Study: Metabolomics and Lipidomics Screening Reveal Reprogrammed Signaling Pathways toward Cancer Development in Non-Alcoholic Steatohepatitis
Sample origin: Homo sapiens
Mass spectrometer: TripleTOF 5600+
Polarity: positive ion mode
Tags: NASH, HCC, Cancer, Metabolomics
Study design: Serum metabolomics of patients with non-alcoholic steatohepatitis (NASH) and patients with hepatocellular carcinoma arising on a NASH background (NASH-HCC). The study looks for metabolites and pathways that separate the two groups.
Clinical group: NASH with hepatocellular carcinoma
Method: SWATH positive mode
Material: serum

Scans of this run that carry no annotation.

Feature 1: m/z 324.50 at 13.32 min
mz,intensity
321.2244,362
320.2911,266
318.2750,393
316.2480,806
316.1376,444
315.1331,999
313.1432,304
311.1325,230
309.2010,355
305.1777,290
293.2036,417
291.2190,336
285.1247,231
284.1361,220
277.2121,276
185.1261,268
151.1110,234
85.0285,372

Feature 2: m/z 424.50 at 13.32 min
mz,intensity
416.3078,54
415.3036,341
414.2990,999
340.2704,44
339.2666,188
321.2512,88
215.1774,43
161.1318,45
158.0792,49

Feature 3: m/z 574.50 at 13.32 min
mz,intensity
566.2280,324
565.2270,831
548.2072,193
547.2123,305
530.2085,261
529.2078,637
511.1959,453
488.2738,189
471.2725,367
470.2647,999
465.2247,284
464.2169,455
454.2887,351
381.1067,282
360.1275,210
359.1223,683
341.1132,430
207.1124,202

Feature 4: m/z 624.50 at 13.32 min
mz,intensity
612.1907,133
611.1870,151
610.1782,283
609.1967,100
608.1894,153
607.1908,265
606.1907,486
605.1822,99
604.1873,264
603.1829,620
415.3186,188
401.3374,85
399.0840,143
398.0835,234
397.0797,999
355.0685,163
299.1366,170
174.8860,151

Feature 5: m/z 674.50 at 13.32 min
mz,intensity
671.2020,322
669.1884,660
668.3764,264
667.3372,243
667.2109,285
666.3306,313
665.3268,908
665.2528,324
663.3115,302
661.2952,481
659.2693,385
658.2345,258
657.2302,602
652.3536,380
651.3417,999
651.2636,266
529.2040,374
299.1369,286

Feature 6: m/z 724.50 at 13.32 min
mz,intensity
722.1783,478
721.3717,439
721.2061,844
719.2301,627
717.4172,264
715.2095,555
714.1910,999
705.3364,298
705.2048,340
704.2084,268
704.1066,351
703.3406,256
703.2137,543
702.3472,250
702.0816,280
701.2179,577
628.1696,264
515.1074,393

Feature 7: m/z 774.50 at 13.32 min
mz,intensity
772.4658,408
763.9102,517
763.4025,857
763.1885,583
762.9017,999
762.1276,480
759.4219,461
758.8727,354
754.7482,371
726.3521,367
719.3860,356
684.3804,391
217.0840,362
159.0914,931
129.1009,564
120.0802,868
86.0950,741
70.0633,481

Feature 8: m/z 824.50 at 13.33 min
mz,intensity
814.4312,624
812.4089,464
811.7059,391
811.4175,413
807.9341,390
806.3420,375
804.4252,527
796.4359,388
763.3995,584
762.9003,500
704.3770,357
654.3445,436
217.0813,415
159.0900,896
129.1006,727
120.0789,999
86.0950,830
70.0632,418

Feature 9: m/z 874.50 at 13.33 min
mz,intensity
872.8845,424
870.4530,451
860.5010,435
856.7133,441
855.6453,410
855.4310,410
855.0381,440
854.3964,999
853.9639,453
852.9470,509
852.2307,415
762.9006,487
414.2950,431
366.1325,569
159.0897,640
129.1003,657
120.0797,753
86.0949,678

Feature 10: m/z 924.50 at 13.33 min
mz,intensity
920.5244,481
913.4143,438
913.1093,467
911.4249,438
909.4284,999
909.2712,658
908.1550,585
907.9703,657
906.1421,477
902.4462,412
901.4879,435
657.2241,733
366.1361,731
204.0856,676
159.0906,475
129.1005,514
120.0793,641
86.0946,471

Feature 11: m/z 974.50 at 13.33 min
mz,intensity
974.5068,327
972.6132,330
972.0544,999
971.8691,395
970.7280,407
970.6078,780
970.4960,539
969.7348,321
969.2186,446
967.9815,344
966.1683,357
955.9683,363
657.2261,631
416.2152,441
366.1385,649
274.0895,348
204.0861,540
120.0800,344

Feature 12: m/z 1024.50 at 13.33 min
mz,intensity
1018.6965,234
1013.4402,225
1009.6529,341
1008.7091,225
1008.1718,496
1007.5336,233
1006.9492,270
1006.7041,855
1006.5529,377
1005.5151,339
1005.2377,999
1004.5611,249
1003.8649,350
1003.7300,308
1003.5941,293
657.2350,498
366.1399,491
204.0866,322

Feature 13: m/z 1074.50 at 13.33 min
mz,intensity
1065.8838,421
1065.0814,460
1064.9025,393
1064.2983,519
1063.4086,535
1063.0850,563
1062.8163,377
1062.2191,328
1062.0618,666
1060.5253,404
1060.1732,332
1059.5352,447
979.6114,351
657.2291,980
470.2632,360
366.1369,999
204.0855,590

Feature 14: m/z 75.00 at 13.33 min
mz,intensity
70.0660,64
67.0492,45
61.0356,126
60.0824,103
60.0504,110
59.0495,999
58.8657,66
56.0475,79
53.0015,76
51.0226,90

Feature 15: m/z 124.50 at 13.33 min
mz,intensity
118.0837,759
115.0555,219
109.0584,200
108.0826,160
94.0637,197
91.0524,207
80.0546,183
79.0528,227
77.0379,349
73.0634,262
72.0817,217
70.0633,204
69.0700,170
65.0370,547
59.0715,261
59.0485,710
58.0639,999
55.0557,200

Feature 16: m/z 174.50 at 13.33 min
mz,intensity
171.1003,378
163.1296,389
163.0403,389
162.1141,430
153.0670,757
152.0646,356
149.1299,607
149.0217,999
136.0777,467
135.1050,370
129.0655,383
123.1122,517
117.0533,642
95.0833,376
93.0627,774
84.9587,518
84.0801,352
69.0696,400

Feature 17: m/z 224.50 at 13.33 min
mz,intensity
220.1802,205
211.1669,442
205.1572,710
193.1583,582
175.1481,976
159.0638,236
149.0215,505
133.1004,324
119.0839,236
109.0987,538
97.0999,233
95.0837,999
93.0667,248
83.0845,477
81.0690,582
69.0686,243
67.0538,476
55.0536,330

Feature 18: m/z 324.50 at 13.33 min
mz,intensity
320.3003,404
318.2762,402
317.2529,337
316.2532,999
315.2007,312
315.1375,867
313.2644,385
311.2314,270
309.2047,246
298.1760,284
295.1895,293
291.2122,707
257.1804,302
255.1174,310
179.1084,319
173.1331,248
135.0807,248
85.0281,358

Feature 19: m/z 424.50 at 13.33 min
mz,intensity
416.3003,43
415.3034,340
414.2989,999
339.2676,189
321.2566,132
215.1802,60
213.1619,41
201.1636,87
185.1234,41
175.1484,53
161.1316,47
158.0808,43

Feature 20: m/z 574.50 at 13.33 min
mz,intensity
566.2331,431
565.2299,984
548.2181,149
547.2216,259
530.2117,270
529.2118,731
512.1990,170
511.2008,515
471.2700,319
470.2693,999
465.2225,309
464.2179,361
454.2966,326
381.1082,299
360.1269,210
359.1259,703
341.1141,381
207.1137,201

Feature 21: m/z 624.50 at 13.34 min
mz,intensity
619.2964,110
617.2609,89
612.1968,97
611.1808,75
610.1801,252
608.1868,124
607.1938,194
606.1923,406
605.1855,135
604.1904,237
603.1876,611
415.3210,172
399.0825,137
398.0852,253
397.0807,999
355.0703,115
299.1406,184
174.8883,137

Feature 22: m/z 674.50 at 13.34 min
mz,intensity
671.2012,347
669.2019,528
667.3236,333
667.2093,187
666.3322,387
665.3314,999
663.3006,234
662.2974,190
661.2902,523
658.2372,447
657.2407,648
653.3716,271
653.2678,216
652.3511,304
651.3503,846
651.2748,488
529.2139,185
366.1395,188

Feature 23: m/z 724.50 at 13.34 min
mz,intensity
722.2445,334
722.1644,746
721.2204,717
719.2267,390
716.2266,343
715.2156,490
714.2103,967
707.3784,341
706.1769,523
705.3246,616
704.0975,423
703.2027,999
702.0960,449
701.2125,689
599.1722,364
515.1043,393
397.0796,331
120.0791,360

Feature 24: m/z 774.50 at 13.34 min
mz,intensity
772.4421,539
771.3145,474
768.4246,475
765.3419,622
764.1434,486
763.4043,848
763.1177,550
762.9063,523
762.1273,673
761.3716,658
759.9270,433
751.4009,602
159.0957,999
130.0678,429
129.1029,824
120.0814,981
86.0972,671
70.0653,460

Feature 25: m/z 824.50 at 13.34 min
mz,intensity
821.4784,404
819.4291,543
815.4106,455
809.0432,436
807.3122,392
806.8883,426
805.5105,470
804.4381,515
803.9417,433
796.4518,424
763.4203,467
762.9073,475
414.3004,450
159.0933,915
129.1035,900
120.0817,999
86.0974,619
70.0652,404

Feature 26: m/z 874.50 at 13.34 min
mz,intensity
870.4954,395
865.4431,395
864.2502,399
858.1219,414
855.5700,621
854.4292,512
854.3451,420
853.7620,418
853.0778,913
763.4040,481
762.9088,437
657.2398,418
366.1396,443
204.0861,383
159.0918,528
129.1019,562
120.0807,999
86.0960,532

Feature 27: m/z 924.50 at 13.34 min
mz,intensity
914.4629,509
910.9511,419
910.7990,555
910.6543,649
910.2299,447
909.4044,999
908.2910,435
908.0580,771
906.7996,512
906.3647,627
905.4677,429
905.1348,445
657.2335,632
366.1440,696
274.0911,406
204.0880,589
159.0929,410
120.0813,475

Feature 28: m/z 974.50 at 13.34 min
mz,intensity
972.8591,293
972.7532,448
972.0787,999
971.8920,348
971.3697,449
970.6660,434
970.5227,959
970.0117,541
969.2610,599
966.8893,283
965.9232,279
957.2695,318
657.2397,510
416.2196,447
366.1441,654
274.0952,303
204.0880,573
120.0814,327

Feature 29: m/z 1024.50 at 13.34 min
mz,intensity
1013.0798,344
1011.6346,305
1010.4830,326
1008.4222,567
1008.1884,444
1007.8241,337
1007.5309,393
1007.0752,285
1006.8756,521
1006.6199,999
1005.3459,611
1005.2267,404
1005.1370,529
1002.5870,328
657.2378,618
366.1392,592
274.0944,273
204.0878,401

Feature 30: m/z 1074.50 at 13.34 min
mz,intensity
1072.5804,443
1069.0710,337
1068.1053,348
1067.8845,423
1065.9094,365
1065.5514,347
1065.1619,459
1063.6970,482
1063.5737,693
1062.5618,341
1061.6301,334
1060.5864,581
1052.4066,416
658.2292,416
657.2405,831
470.2675,555
366.1403,999
204.0865,556
